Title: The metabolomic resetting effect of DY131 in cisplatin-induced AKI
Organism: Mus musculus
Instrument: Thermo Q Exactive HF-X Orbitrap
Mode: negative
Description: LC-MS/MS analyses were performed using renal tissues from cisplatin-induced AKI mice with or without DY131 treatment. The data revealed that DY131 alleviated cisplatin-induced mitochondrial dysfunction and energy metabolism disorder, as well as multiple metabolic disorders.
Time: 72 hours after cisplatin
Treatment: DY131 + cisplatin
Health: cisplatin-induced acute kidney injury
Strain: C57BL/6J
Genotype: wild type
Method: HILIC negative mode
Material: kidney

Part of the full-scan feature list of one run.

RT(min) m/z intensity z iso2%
0.51 160.896 1.9e6 - -
0.51 723.519 1.5e6 1 -
0.51 725.535 1.4e6 1 -
0.51 114.935 1.3e6 - -
0.51 795.629 6.7e5 - -
0.51 192.980 2.7e5 - -
0.53 699.519 1.2e6 - -
0.53 675.521 1.1e6 1 -
0.53 677.535 1.1e6 - -
0.53 651.519 7.8e5 1 -
0.53 649.505 3.8e5 - -
0.53 247.028 3.3e5 - -
0.53 653.536 3.0e5 - -
0.54 300.987 5.6e5 - -
0.54 762.507 4.8e5 1 -
0.56 112.987 8.7e5 - -
0.56 82.953 3.3e5 - -
0.57 158.060 5.5e6 - -
0.57 433.281 3.6e6 - -
0.57 208.975 5.1e5 - -
0.57 99.019 3.0e5 - -
0.59 406.263 6.3e6 1 -
0.59 153.981 4.0e6 - -
0.59 227.996 1.7e6 - -
0.59 451.088 1.3e6 - -
0.59 222.914 8.7e5 - -
0.59 239.997 4.9e5 - -
0.59 450.092 4.0e5 - -
0.60 865.501 1.1e8 1 20
0.60 110.974 2.0e7 - -
0.60 386.237 1.6e7 1 -
0.60 388.252 1.4e7 - -
0.60 841.500 1.0e7 - -
0.60 410.236 5.3e6 - -
0.60 408.221 4.8e6 - -
0.60 839.486 4.7e6 - -
0.62 817.502 3.4e7 1 -
0.62 819.516 2.3e7 1 -
0.62 769.500 1.8e7 1 -
0.62 771.515 1.7e7 1 -
0.62 793.500 7.2e6 1 -
0.62 358.205 7.1e6 - -
0.62 360.221 6.5e6 - -
0.62 776.496 5.9e6 - -
0.62 362.236 4.5e6 - -
0.62 249.007 4.1e6 - -
0.62 795.514 3.8e6 - -
0.62 778.512 2.4e6 - -
0.62 356.190 2.4e6 - -
0.62 384.220 2.0e6 - -
0.63 279.233 2.1e8 1 -
0.63 281.248 2.0e8 1 -
0.63 255.232 1.7e8 1 -
0.63 327.232 1.0e8 1 -
0.63 303.232 6.6e7 1 -
0.63 253.217 4.0e7 1 -
0.63 747.515 3.9e7 1 12
0.63 283.264 3.8e7 1 -
0.63 301.217 1.3e7 - -
0.63 329.248 1.2e7 - -
0.63 773.532 1.1e7 1 -
0.63 251.201 1.1e7 - -
0.63 227.201 9.4e6 - -
0.63 745.500 8.8e6 1 -
0.63 305.248 7.1e6 - -
0.63 309.280 5.2e6 1 -
0.63 307.264 5.1e6 1 -
0.63 331.263 4.5e6 - -
0.63 199.169 2.7e6 - -
0.63 225.185 2.2e6 - -
0.63 223.169 1.5e6 - -
0.63 267.232 1.4e6 - -
0.63 555.273 8.3e5 - -
0.63 171.138 6.4e5 - -
0.65 254.981 1.4e8 - -
0.65 175.024 6.6e6 - -
0.65 256.977 5.2e6 - -
0.66 864.573 3.0e6 - -
0.66 840.575 1.8e6 - -
0.66 789.528 6.0e5 - -
0.68 816.575 1.0e6 - -
0.68 762.508 1.0e6 - -
0.68 335.079 9.5e5 - -
0.72 482.120 6.1e5 - -
0.72 377.236 3.7e5 - -
0.74 263.023 3.5e6 - -
0.74 483.115 2.6e6 1 -
0.74 399.274 4.3e5 - -
0.74 375.220 4.1e5 - -
0.74 101.023 3.1e5 - -
0.75 819.516 2.7e6 1 -
0.75 273.018 9.2e5 - -
0.75 535.473 3.5e5 - -
0.77 255.232 1.4e8 1 1
0.77 253.217 2.9e7 1 -
0.77 251.201 9.9e6 1 -
0.77 817.502 3.6e6 1 -
0.77 451.088 1.0e6 1 -
0.77 793.500 8.0e5 1 -
0.77 373.259 5.4e5 - -
0.77 791.487 5.1e5 - -
0.77 351.220 4.9e5 - -
0.77 450.092 3.0e5 - -
0.77 476.278 2.9e5 - -
0.78 769.500 3.1e6 1 -
0.78 771.515 2.9e6 1 -
0.78 241.217 2.2e6 - -
0.78 95.951 1.3e6 - -
0.78 116.927 5.0e5 - -
0.78 745.501 3.3e5 - -
0.80 227.201 1.6e7 1 -
0.80 225.185 3.7e6 - -
0.80 223.170 3.4e6 - -
0.80 135.944 3.0e6 - -
0.80 249.185 2.0e6 - -
0.80 137.939 1.1e6 - -
0.80 778.511 9.8e5 - -
0.81 199.169 9.8e6 1 -
0.81 776.497 2.2e6 1 -
0.81 197.154 1.8e6 - -
0.81 148.039 6.9e5 - -
0.81 83.024 3.3e5 - -
0.83 177.039 3.2e6 - -
0.83 129.055 8.6e5 - -
0.83 127.998 5.8e5 - -
0.83 175.017 3.7e5 - -
0.83 397.258 3.7e5 - -
0.83 146.024 2.8e5 - -
0.86 171.138 1.6e6 1 -
0.87 121.028 3.1e5 - -
0.89 155.000 1.5e6 - -
0.89 157.122 1.5e6 - -
0.89 141.016 5.0e5 - -
0.89 154.013 3.9e5 - -
0.90 114.018 5.6e5 - -
0.90 144.029 4.7e5 - -
0.90 265.056 3.6e5 - -
0.92 205.034 2.5e6 1 -
0.92 816.577 8.3e5 - -
0.92 112.003 4.4e5 - -
0.93 293.063 1.9e6 1 9
0.95 106.040 2.1e6 1 -
0.95 158.201 4.2e5 - -
0.96 143.107 1.8e6 - -
0.96 140.985 1.3e6 - -
0.98 358.241 8.2e5 1 -
0.98 817.580 4.2e5 - -
0.99 80.916 1.9e7 - -
0.99 78.918 1.5e7 - -
0.99 483.115 2.5e6 1 5
0.99 129.055 2.0e6 1 -
0.99 797.534 4.0e5 - -
0.99 783.518 3.0e5 1 -
0.99 101.060 2.9e5 - -
0.99 279.047 2.8e5 - -
1.01 241.072 3.5e6 - -
1.01 121.039 3.3e6 1 -
1.01 769.501 8.4e5 1 -
1.01 738.508 8.0e5 1 30
1.01 295.227 7.6e5 1 -
1.01 297.243 7.4e5 - -
1.01 482.120 6.3e5 - -
1.01 181.061 5.0e5 - -
1.01 818.591 4.1e5 - -
1.02 773.531 2.1e6 1 26
1.02 772.528 1.5e6 - -
1.02 222.080 1.2e6 1 6
1.02 771.516 1.0e6 - -
1.02 269.212 4.6e5 - -
1.02 173.008 4.5e5 - -
1.02 244.137 3.1e5 - -
1.02 309.170 2.8e5 - -
1.04 747.518 6.5e6 1 13
1.04 745.500 1.3e6 - -
1.04 876.610 3.9e5 1 25
1.04 271.227 3.4e5 - -
1.05 242.049 2.3e6 - -
1.05 850.594 1.5e6 - -
1.05 145.013 6.0e5 - -
1.05 210.007 4.8e5 - -
1.07 209.066 4.5e5 - -
1.10 851.600 7.9e5 1 -
1.11 868.606 3.5e5 - -
1.14 207.050 5.6e5 - -
1.16 864.573 1.5e6 1 -
1.16 208.064 6.3e5 - -
1.16 243.044 3.4e5 - -
1.17 122.975 8.8e6 - -
1.17 221.081 2.9e5 1 26
1.19 125.034 6.9e5 - -
1.20 109.039 1.6e6 1 -
1.22 244.046 3.1e6 1 -
1.22 115.075 1.3e6 - -
1.22 236.059 9.5e5 - -
1.22 206.048 3.0e5 - -
1.22 299.258 2.9e5 1 -
1.23 89.023 1.7e6 1 -
1.23 117.018 1.5e6 - -
1.23 189.003 8.1e5 - -
1.23 451.088 3.4e5 1 -
1.23 161.008 3.0e5 - -
1.23 229.028 2.9e5 - -
1.25 147.029 5.2e5 - -
1.26 171.102 5.7e5 - -
1.28 287.007 1.1e6 1 -
1.29 88.003 5.5e5 - -
1.32 368.991 1.5e6 1 79
1.32 372.986 4.7e5 - -
1.36 196.010 4.6e5 - -
1.37 111.019 1.2e8 1 -
1.37 916.584 3.8e5 1 31
1.39 238.075 5.0e5 - -
1.39 902.603 3.4e5 1 -
1.42 192.033 2.9e5 - -
1.46 163.017 3.7e5 - -
1.51 194.049 8.3e5 - -
1.51 142.014 5.3e5 - -
1.54 134.046 2.8e6 1 -
1.54 248.078 4.9e5 1 -
1.54 451.089 3.0e5 1 -
1.54 308.099 3.0e5 - -
1.57 356.103 3.0e5 - -
1.58 301.103 3.9e5 - -
1.60 241.082 1.4e6 1 -
1.60 279.232 1.1e6 1 -
1.60 281.248 1.1e6 1 -
1.60 171.102 1.0e6 1 -
1.60 327.232 4.9e5 1 -
1.60 131.993 3.0e5 - -
1.60 128.034 2.8e5 - -
1.61 772.528 1.3e6 1 -
1.61 101.023 8.9e5 - -
1.61 770.513 4.5e5 1 -
1.61 283.264 4.2e5 - -
1.63 255.232 1.3e6 1 -
1.63 142.997 1.3e6 - -
1.63 206.012 9.9e5 - -
1.63 175.984 7.3e5 - -
1.63 115.039 3.0e5 - -
1.64 764.523 2.8e6 1 -
1.64 129.018 2.7e6 1 -
1.64 766.536 2.5e6 1 -
1.64 738.508 1.6e6 1 -
1.64 788.521 1.5e6 1 -
1.64 762.507 1.3e6 1 -
1.64 746.512 1.3e6 1 -
1.64 173.008 1.3e6 1 -
1.64 87.007 1.2e6 - -
1.64 233.029 9.1e5 1 -
1.64 748.525 8.7e5 1 -
1.64 177.039 6.4e5 - -
1.64 145.013 5.7e5 - -
1.64 85.028 4.8e5 - -
1.64 786.506 4.3e5 1 -
1.66 135.970 1.9e6 - -
1.66 113.023 1.8e6 - -
1.66 555.273 1.7e6 1 7
1.66 722.512 1.6e6 1 19
1.66 131.034 5.0e5 - -
1.66 509.289 4.8e5 - -
1.66 750.541 4.5e5 1 -
1.66 192.032 3.9e5 - -
1.66 373.295 2.9e5 - -
1.67 507.271 6.0e5 - -
1.69 151.060 1.0e6 - -
1.70 103.003 1.1e6 - -
1.70 75.007 3.4e5 - -
1.72 157.086 7.6e5 1 -
1.76 841.579 4.2e5 - -
1.88 227.067 1.3e6 1 -
1.88 287.088 3.6e5 - -
1.96 437.073 3.6e5 1 -
1.99 205.028 2.3e6 1 5
2.04 180.033 2.9e5 - -
2.05 239.016 1.1e6 - -
2.07 121.028 1.2e6 1 -
2.07 844.608 3.5e5 1 -
2.08 94.980 4.6e6 - -
2.10 112.987 6.0e5 - -
2.10 116.927 3.2e5 - -
2.11 842.589 5.2e5 - -
2.14 208.027 4.8e6 1 5
2.17 124.006 1.1e6 - -
2.19 140.009 6.3e5 - -
2.20 183.015 3.3e5 - -
2.23 137.985 3.8e6 1 -
2.25 204.069 2.8e5 - -
2.26 87.007 1.8e7 1 -
2.26 816.577 1.6e6 1 -
2.28 818.591 8.1e5 - -
2.29 188.019 6.2e5 - -
2.34 131.070 2.5e6 1 -
2.37 102.018 6.8e5 - -
2.38 190.035 8.7e5 - -
2.38 177.039 8.3e5 1 -
2.38 147.029 2.8e5 - -
2.41 210.043 2.3e6 1 5
2.41 99.007 1.0e6 - -
2.41 792.577 7.3e5 1 14
2.41 819.592 3.6e5 - -
2.43 117.018 5.8e5 - -
2.49 180.999 4.4e5 - -
2.49 159.029 3.6e5 - -
2.50 141.016 8.2e5 - -
2.56 300.039 1.2e6 1 -
2.56 137.939 4.6e5 - -
2.56 85.028 2.9e5 - -
2.56 257.077 2.7e5 - -
2.58 197.031 1.4e7 1 1
2.58 165.004 5.3e5 - -
2.58 154.025 4.0e5 - -
2.58 185.021 3.4e5 - -
2.58 189.052 2.8e5 - -
2.59 113.023 1.3e6 - -
2.59 71.013 3.1e5 - -
2.61 149.044 5.1e6 1 -
2.61 89.023 1.8e6 - -
2.62 209.066 3.7e6 1 -
2.62 131.034 1.1e6 - -
2.62 437.073 3.9e5 - -
2.64 94.980 2.0e6 - -
2.64 79.956 6.5e5 - -
2.65 124.990 5.3e7 1 5
2.65 119.034 1.5e6 - -
2.65 874.596 8.7e5 1 -
2.65 106.980 4.9e5 - -
2.65 128.016 2.9e5 - -
2.67 912.576 2.9e5 1 -
2.68 555.273 7.1e6 1 5
2.70 772.528 4.6e6 1 25
2.70 770.514 1.4e6 1 -
2.70 531.271 5.9e5 1 -
2.70 848.581 4.4e5 1 -
2.71 748.525 1.6e6 1 -
2.71 876.609 1.5e6 1 24
2.71 750.541 9.5e5 1 -
2.71 824.582 4.6e5 1 -
2.71 244.975 3.6e5 - -
2.73 746.512 3.0e6 1 -
2.73 892.608 7.1e5 1 25
2.73 890.589 6.1e5 1 -
2.74 117.055 9.3e6 1 -
2.74 888.576 4.2e5 - -
2.76 850.594 5.3e6 1 16
2.76 722.512 4.0e6 1 -
2.76 509.289 1.7e6 1 -
2.76 868.605 1.3e6 1 -
2.77 864.574 5.4e6 1 30
2.79 788.520 3.0e6 1 -
2.79 826.594 5.8e5 1 28
2.80 764.523 6.9e6 1 -
2.80 766.540 6.5e6 1 12
2.80 840.577 3.8e6 1 -
2.80 786.507 8.3e5 1 -
2.80 724.525 5.4e5 1 -
2.80 206.049 3.7e5 - -
2.82 762.507 2.9e6 1 -
2.82 507.271 2.4e6 1 -
2.83 842.589 2.2e6 1 -
2.83 844.608 1.6e6 1 22
2.85 738.508 5.4e6 1 24
2.85 736.493 7.0e5 - -
2.85 802.595 4.4e5 1 -
2.86 816.577 7.7e6 1 -
2.86 818.591 3.6e6 1 -
2.88 982.579 6.6e5 1 -
2.88 742.538 6.4e5 1 -
2.89 1000.621 7.3e5 1 -
2.89 984.590 6.8e5 1 -
2.89 790.558 5.1e5 1 -
2.91 792.577 1.9e6 1 17
2.92 243.061 1.9e8 1 1
2.92 487.130 2.6e7 1 4
2.92 303.083 1.4e7 1 -
2.92 110.024 1.4e7 - -
2.92 111.019 9.2e6 1 -
2.92 200.056 5.8e6 - -
2.92 306.057 5.0e6 - -
2.92 152.034 3.7e6 - -
2.92 140.034 3.3e6 - -
2.92 328.078 2.6e6 1 -
2.92 122.023 1.5e6 - -
2.92 361.124 1.2e6 1 -
2.92 714.506 1.1e6 1 20
2.92 82.029 1.1e6 - -
2.92 976.622 1.0e6 1 -
2.92 958.578 8.9e5 1 -
2.92 331.077 6.5e5 - -
2.92 182.045 5.5e5 - -
2.92 94.029 5.4e5 - -
2.92 124.039 5.3e5 - -
2.92 211.108 4.3e5 - -
2.92 108.044 4.0e5 - -
2.92 417.077 3.5e5 - -
2.92 204.066 3.0e5 - -
2.92 333.093 2.8e5 - -
2.94 153.029 6.3e5 - -
2.94 242.019 4.6e5 - -
2.94 347.072 3.3e5 - -
2.95 555.273 8.6e5 - -
